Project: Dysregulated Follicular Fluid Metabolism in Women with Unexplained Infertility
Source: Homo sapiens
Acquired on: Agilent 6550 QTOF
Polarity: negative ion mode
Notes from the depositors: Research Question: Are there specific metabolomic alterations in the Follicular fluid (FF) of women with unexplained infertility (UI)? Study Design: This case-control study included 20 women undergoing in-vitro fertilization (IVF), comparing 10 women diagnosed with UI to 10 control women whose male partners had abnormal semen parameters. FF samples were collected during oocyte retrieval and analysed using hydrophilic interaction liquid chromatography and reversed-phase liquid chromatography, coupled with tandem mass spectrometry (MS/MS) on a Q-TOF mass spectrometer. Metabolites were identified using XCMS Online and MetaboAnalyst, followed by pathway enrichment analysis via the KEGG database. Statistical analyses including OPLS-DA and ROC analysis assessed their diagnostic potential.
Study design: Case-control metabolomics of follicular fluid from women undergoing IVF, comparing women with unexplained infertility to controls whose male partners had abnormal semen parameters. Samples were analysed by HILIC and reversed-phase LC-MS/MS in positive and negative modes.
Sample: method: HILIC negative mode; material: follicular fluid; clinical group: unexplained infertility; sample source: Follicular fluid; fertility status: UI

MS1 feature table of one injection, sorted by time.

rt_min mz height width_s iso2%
12.26 197.804 4.7e4 345 -
12.26 335.044 8.6e3 23 -
12.29 221.838 1.6e4 345 -
12.29 223.835 3.5e3 248 -
12.48 166.830 3.9e3 299 -
12.62 162.836 1.1e5 311 -
12.63 160.839 1.2e5 308 -
12.63 158.843 6.0e3 302 -
12.66 164.833 3.2e4 313 -
12.75 209.063 1.4e4 21 4
12.80 378.146 3.5e3 16 -
12.98 149.042 5.4e3 26 -
13.17 191.016 3.3e3 25 -
13.41 191.052 3.6e4 29 -
13.63 165.037 1.1e5 30 2
13.69 179.052 2.0e4 31 -
14.15 135.027 3.7e4 33 -
14.21 267.067 5.1e3 20 -
14.40 191.016 3.9e3 44 -
14.66 146.043 1.0e4 19 -
14.66 128.032 4.8e3 20 -
15.02 299.020 5.2e3 73 -
15.04 177.036 7.3e3 53 -
15.17 129.016 1.3e4 40 -
15.17 399.089 8.5e3 20 -
15.21 195.048 1.3e6 35 1
15.21 159.026 1.3e4 38 -
15.62 415.102 3.5e3 81 -
16.06 173.042 3.9e3 205 -
16.06 134.044 3.6e3 84 -
16.09 353.139 3.6e3 90 -
16.19 210.970 3.0e3 99 -
16.40 193.032 5.6e3 67 -
16.45 296.074 3.1e3 92 -
16.61 697.458 3.1e3 12 -
16.65 725.490 5.7e3 11 41
16.65 711.473 4.1e3 9 39
16.74 581.425 3.6e3 13 39
16.74 527.331 3.6e3 15 -
16.78 499.357 7.3e3 14 -
16.78 517.054 5.0e3 49 -
16.78 535.334 4.2e3 16 -
16.78 747.555 3.4e3 14 -
16.82 508.049 2.6e4 55 -
16.82 464.060 9.3e3 59 -
16.82 486.054 7.8e3 55 -
16.82 255.229 6.0e3 14 -
16.86 283.260 9.0e3 15 -
17.02 599.521 1.5e4 22 39
17.06 857.666 8.3e3 19 -
17.06 821.620 6.2e3 26 31
17.06 844.634 5.8e3 19 -
17.06 818.619 5.5e3 26 58
17.06 353.195 4.9e3 33 -
17.06 831.648 4.4e3 23 -
17.14 847.642 1.1e4 26 74
17.14 627.552 3.9e3 26 50
17.14 832.640 3.8e3 22 -
17.19 846.648 1.1e4 20 -
17.19 309.169 9.8e3 30 -
17.19 682.582 5.9e3 20 -
17.19 421.221 5.6e3 30 -
17.19 297.148 4.8e3 45 -
17.19 859.678 4.3e3 25 -
17.19 718.600 3.6e3 22 43
17.19 331.103 3.2e3 89 -
17.23 175.040 2.7e4 438 -
17.23 311.164 1.5e4 39 7
17.23 684.595 9.2e3 25 45
17.23 317.089 3.9e3 96 44
17.30 247.037 5.2e4 121 -
17.30 265.144 3.8e4 32 5
17.30 249.034 2.0e4 121 6
17.30 293.174 1.7e4 36 5
17.30 473.276 1.1e4 23 8
17.30 339.195 1.1e4 40 -
17.30 666.051 6.2e3 12 -
17.30 325.013 4.4e3 125 -
17.30 337.200 4.3e3 30 -
17.30 276.045 4.1e3 118 -
17.39 326.182 3.1e3 39 -
17.62 891.708 3.7e3 19 -
17.67 153.016 4.2e3 65 -
17.75 232.921 5.9e3 16 -
17.87 136.889 5.6e3 217 -
18.00 708.081 5.3e3 218 -
18.10 799.123 1.0e4 231 -
18.13 846.646 3.6e3 80 -
18.33 116.926 7.7e3 201 -
18.33 800.126 6.3e3 195 -
18.39 134.892 1.5e4 232 -
18.44 169.831 3.2e3 165 -
18.82 254.041 3.3e3 221 -
18.90 326.025 5.9e3 216 -
18.94 282.036 4.4e3 191 -
19.27 393.273 3.1e4 257 -
19.27 365.241 1.5e4 264 -
19.31 162.016 3.2e3 225 -
19.57 822.624 3.3e3 151 -
19.66 394.276 7.2e3 263 -
19.71 848.642 4.0e3 197 -
19.88 849.650 9.3e3 217 37
19.88 847.639 6.8e3 190 -
19.88 821.621 6.8e3 138 -
19.88 366.245 3.4e3 249 -
19.95 395.270 1.0e4 256 -
19.95 823.622 3.2e3 136 -
20.02 835.637 3.2e3 154 -
20.31 367.239 5.2e3 262 -
20.65 388.981 3.1e3 33 -
20.72 350.984 3.4e3 28 -
21.02 149.992 1.4e4 14 -
21.10 100.944 2.3e4 14 -
21.13 698.903 3.7e3 17 -
21.21 471.935 4.2e3 14 -
21.26 248.969 3.3e6 15 -
21.47 135.968 1.2e4 17 -
21.47 466.303 5.1e3 41 -
21.47 180.986 3.4e3 19 -
21.52 337.201 2.6e4 16 -
21.52 381.227 1.4e4 16 -
21.52 251.016 1.3e4 16 -
21.52 421.222 9.9e3 17 -
21.52 425.253 7.5e3 16 -
21.52 485.273 5.2e3 16 -
21.52 469.278 3.8e3 16 -
21.58 309.170 8.0e4 17 -
21.58 353.196 4.0e4 17 6
21.58 397.222 2.2e4 17 -
21.58 321.206 9.6e3 19 -
21.58 441.248 8.8e3 16 -
21.58 130.990 3.0e3 32 -
21.65 293.175 1.4e5 17 4
21.65 340.199 2.6e4 41 -
21.65 351.133 5.9e3 17 -
21.65 367.127 3.3e3 17 -
21.65 489.272 3.0e3 30 -
21.70 265.145 4.5e5 18 4
21.70 323.102 1.6e4 18 42
21.75 325.181 2.0e5 38 5
21.75 465.299 1.7e4 44 -
21.75 383.138 1.4e4 65 36
21.85 311.165 2.2e5 37 5
21.85 369.123 1.5e4 56 42
21.90 152.985 3.5e3 18 -
22.00 297.149 7.0e4 39 5
22.00 473.277 1.6e4 18 -
22.00 355.107 5.6e3 44 -
22.05 112.983 1.8e4 25 -
22.05 616.455 4.0e3 34 -
22.09 126.902 2.6e5 15 -
22.09 604.456 3.7e4 30 9
22.09 590.439 1.0e4 31 12
22.16 339.196 1.5e5 23 -
22.16 397.154 1.3e4 28 35
22.16 341.195 7.7e3 28 -
22.23 618.470 1.4e4 28 12
22.47 110.973 6.2e3 23 -
22.78 199.004 4.9e3 31 -
